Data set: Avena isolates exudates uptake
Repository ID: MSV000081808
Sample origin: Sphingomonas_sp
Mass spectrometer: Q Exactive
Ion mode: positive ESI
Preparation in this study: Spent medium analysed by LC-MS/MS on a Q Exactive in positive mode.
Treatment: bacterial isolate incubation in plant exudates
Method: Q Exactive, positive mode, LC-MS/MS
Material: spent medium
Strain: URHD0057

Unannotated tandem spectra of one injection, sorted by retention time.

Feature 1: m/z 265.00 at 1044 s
223.9775 (45), 241.9881 (100), 256.0036 (34)

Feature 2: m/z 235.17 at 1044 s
63.0889 (2), 69.0400 (2), 94.1161 (2), 128.9540 (46), 144.9936 (3), 183.8008 (2), 187.9862 (2), 235.1699 (100)

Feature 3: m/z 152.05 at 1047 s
58.0662 (12), 59.0741 (19), 91.0548 (1), 92.0278 (1), 152.0478 (100)

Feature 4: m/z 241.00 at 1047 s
60.0452 (7), 62.9286 (7), 152.9788 (7), 193.2329 (7), 198.2016 (9), 213.9933 (100), 223.9778 (64), 232.0042 (81)

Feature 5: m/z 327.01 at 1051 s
98.9849 (100), 128.9540 (4), 144.9280 (4), 174.9928 (52), 251.0004 (18)

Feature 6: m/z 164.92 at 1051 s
62.9827 (9), 78.0608 (4), 82.0587 (4), 91.0548 (4), 101.0086 (6), 119.0200 (41), 123.9806 (4), 137.0290 (5), 142.0353 (100), 160.0459 (24), 164.9184 (49)

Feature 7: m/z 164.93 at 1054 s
62.9828 (6), 101.0096 (5), 119.0198 (36), 137.0298 (4), 142.0354 (100), 160.0466 (22), 164.9322 (82)

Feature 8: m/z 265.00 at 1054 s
223.9776 (42), 241.9883 (100), 256.0041 (29)

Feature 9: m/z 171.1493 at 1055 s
55.0554 (1), 72.0454 (27), 83.0864 (6), 89.0718 (56), 114.9621 (3), 171.1498 (100)

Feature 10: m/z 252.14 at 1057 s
54.0767 (3), 59.0504 (4), 69.0345 (3), 91.1054 (3), 98.9850 (100), 104.1077 (42), 132.1023 (5), 162.9650 (7), 174.9921 (6), 223.9775 (7), 241.9877 (30)

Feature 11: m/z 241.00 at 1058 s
150.8360 (5), 158.1526 (5), 196.9671 (6), 200.8305 (6), 213.9929 (100), 223.9776 (56), 232.0040 (57)

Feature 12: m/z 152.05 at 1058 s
58.0662 (16), 59.0740 (18), 66.9875 (1), 97.9063 (1), 107.8657 (1), 152.0478 (100)
